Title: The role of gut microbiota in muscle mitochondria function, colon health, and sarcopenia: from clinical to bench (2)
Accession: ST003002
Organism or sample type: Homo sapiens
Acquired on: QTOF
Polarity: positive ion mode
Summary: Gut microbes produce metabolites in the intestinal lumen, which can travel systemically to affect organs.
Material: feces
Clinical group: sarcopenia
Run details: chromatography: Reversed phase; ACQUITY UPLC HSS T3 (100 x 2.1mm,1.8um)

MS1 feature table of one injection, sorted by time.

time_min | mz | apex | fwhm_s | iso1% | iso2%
2.36 | 164.122 | 3.0e2 | 2 | - | -
2.37 | 323.195 | 6.8e2 | 2 | - | -
2.37 | 130.065 | 5.6e2 | 6 | - | -
2.37 | 144.081 | 5.1e2 | 3 | - | -
2.37 | 132.081 | 6.4e2 | 3 | - | -
2.38 | 146.060 | 9.0e2 | 4 | - | -
2.38 | 133.086 | 6.5e2 | 2 | - | -
2.38 | 89.060 | 6.5e2 | 3 | - | -
2.38 | 195.160 | 3.8e2 | 3 | - | -
2.38 | 197.080 | 3.7e2 | 5 | - | -
2.38 | 299.149 | 3.3e2 | 6 | - | -
2.38 | 227.080 | 2.9e2 | 2 | - | -
2.39 | 319.129 | 1.1e3 | 4 | - | -
2.39 | 159.092 | 6.5e2 | 2 | - | -
2.39 | 177.139 | 3.1e2 | 2 | - | -
2.39 | 231.114 | 2.5e2 | 5 | - | -
2.40 | 423.183 | 1.3e3 | 2 | - | -
2.40 | 221.092 | 6.8e2 | 6 | - | -
2.40 | 167.070 | 5.0e2 | 4 | - | -
2.40 | 308.160 | 5.0e2 | 5 | - | -
2.40 | 387.194 | 4.8e2 | 3 | - | -
2.40 | 139.075 | 4.2e2 | 31 | - | -
2.40 | 245.033 | 4.1e2 | 2 | - | -
2.40 | 231.054 | 3.9e2 | 2 | - | -
2.41 | 182.081 | 1.1e3 | 4 | - | -
2.41 | 208.083 | 9.0e2 | 3 | - | -
2.41 | 259.997 | 8.2e2 | 3 | - | -
2.41 | 167.002 | 6.3e2 | 3 | - | -
2.41 | 171.033 | 5.6e2 | 3 | - | -
2.41 | 191.027 | 5.0e2 | 4 | - | -
2.41 | 210.098 | 3.9e2 | 2 | - | -
2.41 | 123.044 | 3.8e2 | 2 | - | -
2.41 | 115.075 | 3.6e2 | 2 | - | -
2.41 | 337.176 | 2.8e2 | 2 | - | -
2.42 | 152.071 | 8.4e2 | 3 | - | -
2.42 | 322.212 | 5.8e2 | 2 | - | -
2.42 | 365.181 | 5.3e2 | 4 | - | -
2.42 | 389.130 | 3.4e2 | 2 | - | -
2.42 | 209.129 | 1.6e3 | 4 | - | -
2.42 | 230.102 | 1.0e3 | 3 | - | -
2.42 | 437.189 | 5.5e2 | 4 | - | -
2.42 | 333.151 | 5.3e2 | 5 | - | -
2.42 | 214.108 | 5.1e2 | 13 | - | -
2.42 | 99.044 | 4.8e2 | 4 | - | -
2.42 | 281.186 | 2.9e2 | 2 | - | -
2.43 | 208.134 | 1.3e3 | 3 | - | -
2.43 | 206.118 | 1.1e3 | 4 | - | -
2.43 | 252.159 | 7.6e2 | 3 | - | -
2.43 | 118.066 | 7.3e2 | 5 | - | -
2.43 | 119.073 | 6.0e2 | 2 | - | -
2.43 | 299.111 | 5.8e2 | 2 | - | -
2.43 | 279.170 | 5.4e2 | 5 | - | -
2.43 | 296.204 | 5.2e2 | 4 | - | -
2.44 | 293.185 | 1.7e3 | 3 | - | -
2.44 | 245.165 | 1.6e3 | 6 | - | -
2.44 | 435.184 | 1.4e3 | 3 | 21 | -
2.44 | 247.108 | 4.7e2 | 4 | - | -
2.44 | 165.055 | 4.4e2 | 3 | - | -
2.44 | 211.058 | 3.9e2 | 2 | - | -
2.44 | 316.175 | 2.9e2 | 3 | - | -
2.44 | 141.090 | 2.9e2 | 2 | - | -
2.45 | 279.207 | 8.9e2 | 3 | - | -
2.45 | 291.134 | 7.9e2 | 7 | - | -
2.45 | 275.106 | 7.7e2 | 3 | - | -
2.45 | 85.065 | 4.4e2 | 5 | - | -
2.45 | 125.026 | 4.3e2 | 34 | - | -
2.45 | 283.120 | 4.2e2 | 2 | - | -
2.45 | 238.191 | 4.1e2 | 3 | - | -
2.45 | 225.075 | 3.8e2 | 3 | - | -
2.45 | 87.044 | 3.8e2 | 19 | - | -
2.45 | 319.166 | 3.5e2 | 3 | - | -
2.45 | 111.044 | 3.4e2 | 7 | - | -
2.46 | 309.037 | 1.5e3 | 3 | - | -
2.46 | 253.071 | 8.6e2 | 3 | - | -
2.46 | 257.059 | 7.2e2 | 4 | - | -
2.46 | 243.086 | 6.6e2 | 3 | - | -
2.46 | 235.169 | 4.0e2 | 2 | - | -
2.46 | 311.182 | 3.6e2 | 3 | - | -
2.46 | 330.169 | 3.6e2 | 2 | - | -
2.46 | 93.070 | 3.1e2 | 5 | - | -
2.47 | 424.180 | 6.7e2 | 4 | - | -
2.47 | 407.150 | 4.8e2 | 2 | - | -
2.47 | 237.160 | 4.7e2 | 2 | - | -
2.47 | 583.219 | 3.5e2 | 3 | - | -
2.47 | 126.037 | 1.5e3 | 3 | - | -
2.47 | 249.123 | 1.3e3 | 4 | - | -
2.47 | 268.165 | 5.6e2 | 2 | - | -
2.47 | 232.097 | 4.5e2 | 3 | - | -
2.47 | 281.152 | 2.5e2 | 4 | - | -
2.48 | 321.154 | 7.8e2 | 4 | - | -
2.48 | 183.101 | 6.6e2 | 9 | - | -
2.48 | 294.190 | 5.2e2 | 5 | - | -
2.48 | 346.165 | 4.5e2 | 4 | - | -
2.48 | 112.022 | 4.3e2 | 2 | - | -
2.49 | 192.138 | 8.8e2 | 7 | - | -
2.49 | 195.112 | 6.8e2 | 2 | - | -
2.49 | 241.105 | 5.6e2 | 6 | - | -
2.49 | 216.122 | 4.0e2 | 2 | - | -
2.49 | 259.116 | 3.7e2 | 3 | - | -
2.50 | 367.150 | 4.3e2 | 3 | - | -
2.50 | 165.090 | 4.1e2 | 5 | - | -
2.50 | 451.179 | 3.6e2 | 3 | - | -
2.50 | 336.155 | 3.2e2 | 2 | - | -
2.51 | 289.118 | 1.1e3 | 5 | - | -
2.51 | 335.196 | 8.2e2 | 4 | - | -
2.51 | 197.092 | 8.1e2 | 4 | - | -
2.51 | 310.185 | 5.9e2 | 7 | - | -
2.51 | 333.141 | 5.4e2 | 7 | - | -
2.51 | 199.096 | 5.3e2 | 41 | - | -
2.51 | 266.114 | 5.1e2 | 36 | - | -
2.51 | 449.186 | 4.3e2 | 2 | - | -
2.52 | 169.086 | 8.8e2 | 4 | - | -
2.52 | 260.067 | 8.1e2 | 3 | - | -
2.52 | 290.103 | 7.9e2 | 3 | - | -
2.52 | 393.191 | 6.7e2 | 4 | - | -
2.52 | 127.076 | 6.2e2 | 12 | - | -
2.52 | 227.090 | 5.7e2 | 3 | - | -
2.52 | 104.993 | 4.3e2 | 74 | - | -
2.52 | 315.136 | 4.3e2 | 5 | - | -
2.52 | 243.118 | 4.2e2 | 5 | - | -
2.52 | 312.151 | 3.5e2 | 3 | - | -
2.52 | 243.054 | 3.5e2 | 2 | - | -
2.52 | 289.938 | 3.2e2 | 8 | - | -
2.52 | 188.073 | 1.4e3 | 3 | - | -
2.52 | 174.113 | 1.1e3 | 2 | - | -
2.52 | 463.164 | 8.6e2 | 4 | - | -
2.52 | 236.129 | 7.9e2 | 2 | - | -
2.52 | 81.070 | 7.5e2 | 6 | - | -
2.52 | 151.075 | 7.3e2 | 35 | - | -
2.52 | 311.160 | 5.9e2 | 11 | - | -
2.52 | 217.101 | 4.9e2 | 4 | - | -
2.52 | 185.012 | 4.9e2 | 2 | - | -
2.52 | 239.142 | 3.1e2 | 6 | - | -
2.52 | 305.157 | 2.8e2 | 4 | - | -
2.53 | 196.095 | 1.5e3 | 5 | - | -
2.53 | 387.115 | 1.2e3 | 4 | - | -
2.53 | 239.089 | 1.0e3 | 4 | - | -
2.53 | 209.079 | 8.6e2 | 7 | - | -
2.53 | 303.170 | 4.8e2 | 3 | - | -
2.53 | 178.134 | 4.7e2 | 3 | - | -
2.53 | 237.111 | 3.5e2 | 4 | - | -
2.53 | 72.081 | 3.4e2 | 6 | - | -
2.53 | 245.129 | 3.4e2 | 2 | - | -
2.53 | 277.155 | 3.3e2 | 6 | - | -
2.54 | 250.144 | 8.9e2 | 4 | - | -
2.54 | 178.086 | 6.0e2 | 9 | - | -
2.54 | 81.034 | 5.2e2 | 44 | - | -
2.55 | 190.050 | 1.1e3 | 5 | - | -
2.55 | 427.200 | 8.9e2 | 4 | - | -
2.55 | 255.101 | 7.0e2 | 5 | - | -
2.55 | 316.155 | 5.0e2 | 7 | - | -
2.55 | 241.064 | 4.4e2 | 3 | - | -
2.55 | 351.227 | 4.3e2 | 2 | - | -
2.55 | 219.112 | 4.1e2 | 2 | - | -
2.55 | 322.212 | 3.8e2 | 5 | - | -
2.55 | 402.165 | 3.6e2 | 8 | - | -
2.56 | 382.151 | 1.3e3 | 5 | 22 | -
2.56 | 303.227 | 8.6e2 | 4 | - | -
2.56 | 237.160 | 6.0e2 | 3 | - | -
2.56 | 390.157 | 5.4e2 | 3 | - | -
2.56 | 235.143 | 5.0e2 | 13 | - | -
2.56 | 184.144 | 4.1e2 | 2 | - | -
2.56 | 249.159 | 2.7e2 | 3 | - | -
2.57 | 223.155 | 1.6e3 | 3 | - | -
2.57 | 349.212 | 1.1e3 | 3 | - | -
2.57 | 314.207 | 9.4e2 | 4 | - | -
2.57 | 120.080 | 5.7e2 | 4 | - | -
2.57 | 177.138 | 4.4e2 | 9 | - | -
2.57 | 309.180 | 1.6e3 | 3 | - | -
2.57 | 339.191 | 4.3e2 | 5 | - | -
2.57 | 211.057 | 4.3e2 | 2 | - | -
2.57 | 389.238 | 4.0e2 | 2 | - | -
2.57 | 181.086 | 4.0e2 | 29 | - | -
2.57 | 225.112 | 3.6e2 | 8 | - | -
2.57 | 359.227 | 3.0e2 | 2 | - | -
2.58 | 273.062 | 5.3e2 | 3 | - | -
2.58 | 270.145 | 4.8e2 | 8 | - | -
2.58 | 303.135 | 3.9e2 | 7 | - | -
2.58 | 333.116 | 3.3e2 | 2 | - | -
2.59 | 326.038 | 1.6e3 | 3 | - | -
2.59 | 386.228 | 1.3e3 | 3 | - | -
2.59 | 156.102 | 9.8e2 | 3 | - | -
2.59 | 430.227 | 4.4e2 | 2 | - | -
2.59 | 371.301 | 4.1e2 | 2 | - | -
2.59 | 137.097 | 4.1e2 | 2 | - | -
2.59 | 109.065 | 4.0e2 | 11 | - | -
2.59 | 253.155 | 4.0e2 | 5 | - | -
2.59 | 261.129 | 3.0e2 | 9 | - | -
2.60 | 249.072 | 1.7e3 | 3 | - | -
2.60 | 281.147 | 9.7e2 | 4 | - | -
2.60 | 260.090 | 6.5e2 | 2 | - | -
2.60 | 435.183 | 6.3e2 | 2 | - | -
2.60 | 273.085 | 5.9e2 | 2 | - | -
2.60 | 316.223 | 4.6e2 | 5 | - | -
2.60 | 258.133 | 4.5e2 | 3 | - | -
2.60 | 269.138 | 3.7e2 | 3 | - | -
2.60 | 285.130 | 3.6e2 | 9 | - | -
2.60 | 337.139 | 3.4e2 | 5 | - | -
2.60 | 155.107 | 3.2e2 | 8 | - | -
2.60 | 236.129 | 3.0e2 | 3 | - | -
2.60 | 339.154 | 2.8e2 | 4 | - | -
2.61 | 314.181 | 1.8e3 | 3 | - | -
2.61 | 297.153 | 1.1e3 | 3 | - | -
2.61 | 211.180 | 6.1e2 | 2 | - | -
2.61 | 97.065 | 3.4e2 | 15 | - | -
2.62 | 114.092 | 1.3e3 | 3 | - | -
2.62 | 86.096 | 1.2e3 | 4 | - | -
2.62 | 255.122 | 4.1e2 | 9 | - | -
2.62 | 216.123 | 3.3e2 | 2 | - | -
2.62 | 126.999 | 3.1e2 | 4 | - | -
2.62 | 132.101 | 2.5e2 | 3 | - | -
2.62 | 211.095 | 8.1e2 | 43 | - | -
2.62 | 404.173 | 5.9e2 | 4 | - | -
2.62 | 599.250 | 4.9e2 | 3 | - | -
2.62 | 474.254 | 4.1e2 | 7 | - | -
2.62 | 220.108 | 3.7e2 | 2 | - | -
2.62 | 176.989 | 3.5e2 | 6 | - | -
2.62 | 156.978 | 3.0e2 | 2 | - | -
2.63 | 298.144 | 1.4e3 | 5 | 29 | -
2.63 | 279.170 | 1.3e3 | 5 | 25 | -
2.63 | 214.107 | 8.0e2 | 3 | - | -
2.63 | 445.157 | 5.7e2 | 4 | - | -
2.63 | 314.138 | 5.3e2 | 5 | - | -
2.63 | 197.117 | 4.1e2 | 14 | - | -
2.63 | 153.979 | 3.3e2 | 8 | - | -
2.64 | 312.182 | 1.8e3 | 3 | 22 | -
2.64 | 347.134 | 8.2e2 | 7 | - | -
2.64 | 241.106 | 4.9e2 | 17 | - | -
2.64 | 272.937 | 3.1e2 | 9 | - | -
2.64 | 267.168 | 3.0e2 | 3 | - | -
2.65 | 180.978 | 1.2e3 | 119 | - | -
2.65 | 304.211 | 7.5e2 | 2 | - | -
2.65 | 381.176 | 4.2e2 | 2 | - | -
2.65 | 293.149 | 3.7e2 | 2 | - | -
2.65 | 182.082 | 3.3e2 | 2 | - | -
2.66 | 246.080 | 1.3e3 | 3 | - | -
2.66 | 155.070 | 9.5e2 | 4 | - | -
2.66 | 416.212 | 9.3e2 | 3 | - | -
2.66 | 437.142 | 5.2e2 | 3 | - | -
2.66 | 255.117 | 4.5e2 | 4 | - | -
2.66 | 98.962 | 3.7e2 | 13 | - | -
2.66 | 287.208 | 3.6e2 | 5 | - | -
2.67 | 89.060 | 5.3e2 | 2 | - | -
2.67 | 133.086 | 3.5e2 | 2 | - | -
2.67 | 164.144 | 9.6e2 | 4 | - | -
2.67 | 239.148 | 4.8e2 | 5 | - | -
2.67 | 136.922 | 4.0e2 | 22 | - | -
2.67 | 72.081 | 2.6e2 | 3 | - | -
2.68 | 107.049 | 1.6e3 | 3 | - | -
2.68 | 252.159 | 1.2e3 | 3 | - | -
2.68 | 344.185 | 1.2e3 | 3 | - | -
2.68 | 367.100 | 1.1e3 | 3 | - | -
2.68 | 325.175 | 1.0e3 | 4 | - | -
2.68 | 191.118 | 8.7e2 | 3 | - | -
2.68 | 345.118 | 6.2e2 | 4 | - | -
2.68 | 265.082 | 5.8e2 | 2 | - | -
2.68 | 309.010 | 5.3e2 | 2 | - | -
2.68 | 345.185 | 5.1e2 | 4 | - | -
2.68 | 87.044 | 4.6e2 | 41 | - | -
2.68 | 237.113 | 4.3e2 | 6 | - | -
2.69 | 307.201 | 1.8e3 | 5 | 20 | -
2.69 | 295.165 | 1.4e3 | 6 | - | -
2.69 | 130.065 | 1.1e3 | 4 | - | -
2.69 | 327.021 | 7.7e2 | 2 | - | -
2.69 | 237.111 | 4.4e2 | 12 | - | -
2.69 | 400.207 | 3.7e2 | 3 | - | -
2.69 | 290.174 | 3.3e2 | 2 | - | -
2.69 | 77.039 | 3.1e2 | 5 | - | -
2.69 | 351.155 | 2.8e2 | 3 | - | -
2.70 | 174.113 | 1.7e3 | 14 | - | -
2.70 | 336.191 | 1.6e3 | 3 | - | -
2.70 | 482.257 | 1.2e3 | 3 | - | -
2.70 | 361.142 | 7.7e2 | 4 | - | -
2.70 | 349.003 | 5.4e2 | 2 | - | -
2.70 | 104.071 | 5.1e2 | 2 | - | -
2.70 | 461.148 | 4.3e2 | 14 | - | -
2.70 | 260.128 | 3.1e2 | 2 | - | -
2.71 | 382.132 | 8.0e2 | 6 | - | -
2.71 | 339.191 | 5.3e2 | 4 | - | -
2.72 | 201.159 | 1.2e3 | 3 | - | -
2.72 | 197.127 | 1.1e3 | 5 | - | -
2.72 | 223.142 | 6.0e2 | 2 | - | -
2.72 | 126.022 | 3.3e2 | 7 | - | -
2.72 | 153.091 | 8.7e2 | 50 | - | -
2.72 | 183.112 | 6.3e2 | 6 | - | -
2.72 | 360.214 | 4.1e2 | 6 | - | -
2.72 | 71.049 | 2.7e2 | 6 | - | -
2.72 | 85.065 | 2.7e2 | 7 | - | -
2.73 | 169.080 | 7.6e2 | 3 | - | -
2.73 | 393.247 | 4.9e2 | 2 | - | -
2.73 | 159.113 | 4.3e2 | 2 | - | -
2.73 | 111.044 | 4.0e2 | 43 | - | -
2.73 | 328.186 | 4.0e2 | 6 | - | -
2.73 | 271.115 | 2.9e2 | 4 | - | -
2.73 | 289.939 | 2.7e2 | 8 | - | -
2.73 | 237.158 | 2.5e2 | 3 | - | -
2.74 | 278.113 | 9.6e2 | 3 | - | -
2.74 | 371.264 | 9.2e2 | 3 | - | -
2.74 | 253.105 | 8.2e2 | 22 | - | -
2.74 | 257.129 | 6.2e2 | 6 | - | -
2.74 | 359.228 | 5.8e2 | 3 | - | -
2.74 | 316.069 | 5.6e2 | 2 | - | -
2.74 | 187.107 | 5.0e2 | 3 | - | -
2.74 | 295.139 | 4.8e2 | 2 | - | -
2.74 | 371.216 | 3.7e2 | 2 | - | -
2.74 | 173.080 | 3.6e2 | 2 | - | -
2.74 | 146.060 | 3.6e2 | 3 | - | -
2.75 | 240.121 | 9.2e2 | 4 | - | -
2.75 | 291.134 | 7.7e2 | 4 | - | -
2.75 | 326.138 | 7.6e2 | 5 | - | -
2.75 | 155.107 | 5.8e2 | 4 | - | -
2.75 | 340.184 | 5.7e2 | 5 | - | -
2.75 | 141.091 | 5.7e2 | 33 | - | -
2.75 | 672.262 | 3.8e2 | 3 | - | -
2.75 | 290.150 | 3.5e2 | 3 | - | -
2.76 | 188.074 | 1.3e3 | 3 | - | -
2.76 | 152.034 | 1.1e3 | 3 | - | -
2.76 | 428.265 | 6.9e2 | 5 | - | -
2.76 | 197.079 | 5.0e2 | 13 | - | -
2.76 | 170.062 | 4.8e2 | 2 | - | -
2.76 | 339.146 | 4.5e2 | 3 | - | -
2.76 | 79.055 | 4.5e2 | 23 | - | -
2.76 | 176.989 | 2.7e2 | 5 | - | -
2.77 | 242.117 | 1.0e3 | 3 | - | -
2.77 | 120.080 | 4.6e2 | 7 | - | -
2.77 | 259.042 | 3.8e2 | 2 | - | -
2.77 | 132.102 | 3.0e2 | 2 | - | -
2.77 | 134.024 | 2.8e2 | 2 | - | -
2.77 | 184.097 | 9.1e2 | 3 | - | -
2.77 | 322.176 | 8.1e2 | 4 | - | -
2.77 | 216.123 | 7.4e2 | 2 | - | -
2.77 | 224.033 | 6.4e2 | 4 | - | -
2.77 | 267.168 | 5.0e2 | 3 | - | -
2.77 | 243.121 | 3.8e2 | 9 | - | -
2.77 | 234.116 | 3.4e2 | 2 | - | -
2.78 | 367.150 | 6.9e2 | 3 | - | -
2.78 | 279.132 | 5.0e2 | 2 | - | -
2.78 | 152.071 | 4.1e2 | 11 | - | -
2.79 | 597.235 | 1.1e3 | 5 | 29 | -
2.79 | 302.207 | 1.0e3 | 3 | - | -
2.79 | 251.089 | 6.8e2 | 15 | - | -
2.79 | 174.149 | 6.8e2 | 3 | - | -
2.79 | 518.754 | 5.0e2 | 3 | - | -
2.79 | 97.065 | 4.2e2 | 37 | - | -
2.79 | 327.140 | 3.9e2 | 11 | - | -
2.79 | 347.166 | 3.1e2 | 3 | - | -
2.80 | 465.194 | 1.7e3 | 3 | 20 | -
2.80 | 335.170 | 1.2e3 | 3 | - | -
2.80 | 346.166 | 4.6e2 | 3 | - | -
2.80 | 185.116 | 4.4e2 | 18 | - | -
2.80 | 292.118 | 4.0e2 | 2 | - | -
2.80 | 526.737 | 3.9e2 | 2 | - | -
2.80 | 144.081 | 3.7e2 | 2 | - | -
2.80 | 72.081 | 3.7e2 | 8 | - | -
2.80 | 641.260 | 3.4e2 | 4 | - | -
2.81 | 183.059 | 5.9e2 | 2 | - | -
2.81 | 493.224 | 5.4e2 | 10 | - | -
2.81 | 345.213 | 5.0e2 | 3 | - | -
2.81 | 298.097 | 4.5e2 | 3 | - | -
2.81 | 125.071 | 3.6e2 | 2 | - | -
2.82 | 405.159 | 1.1e3 | 5 | - | -
2.82 | 91.055 | 9.6e2 | 7 | - | -
2.82 | 233.201 | 7.1e2 | 4 | - | -
2.82 | 293.149 | 4.3e2 | 12 | - | -
2.82 | 208.060 | 4.0e2 | 3 | - | -
2.82 | 403.144 | 3.8e2 | 7 | - | -
2.82 | 656.270 | 3.7e2 | 4 | - | -
2.82 | 105.070 | 3.6e2 | 7 | - | -
2.82 | 272.936 | 2.8e2 | 2 | - | -
2.82 | 488.270 | 1.6e3 | 4 | - | -
2.82 | 157.133 | 1.5e3 | 4 | - | -
2.82 | 430.265 | 7.8e2 | 4 | - | -
2.82 | 229.098 | 6.2e2 | 4 | - | -
2.82 | 172.144 | 3.5e2 | 2 | - | -
2.82 | 452.248 | 3.4e2 | 2 | - | -
2.83 | 182.082 | 1.1e3 | 3 | - | -
2.83 | 435.183 | 8.8e2 | 3 | - | -
2.83 | 277.156 | 5.2e2 | 5 | - | -
2.83 | 317.147 | 5.1e2 | 3 | - | -
2.83 | 372.185 | 3.5e2 | 2 | - | -
2.83 | 248.185 | 3.2e2 | 4 | - | -
2.84 | 130.159 | 1.3e3 | 6 | - | -
2.84 | 295.165 | 1.1e3 | 4 | - | -
2.84 | 377.140 | 6.0e2 | 2 | - | -
2.84 | 246.079 | 5.8e2 | 2 | - | -
2.84 | 371.029 | 4.2e2 | 2 | - | -
2.85 | 358.207 | 1.6e3 | 2 | - | -
2.85 | 273.062 | 1.4e3 | 3 | - | -
2.85 | 295.115 | 9.9e2 | 3 | - | -
2.85 | 176.522 | 9.2e2 | 3 | - | -
2.85 | 247.107 | 8.6e2 | 4 | - | -
2.85 | 386.159 | 5.5e2 | 6 | - | -
2.85 | 363.227 | 3.6e2 | 2 | - | -
2.86 | 363.162 | 1.7e3 | 3 | - | -
2.86 | 445.233 | 1.1e3 | 4 | - | -
2.86 | 169.084 | 6.5e2 | 9 | - | -
2.86 | 263.089 | 5.5e2 | 2 | - | -
2.86 | 306.191 | 4.8e2 | 5 | - | -
2.86 | 241.154 | 4.2e2 | 9 | - | -
2.86 | 324.190 | 3.9e2 | 6 | - | -
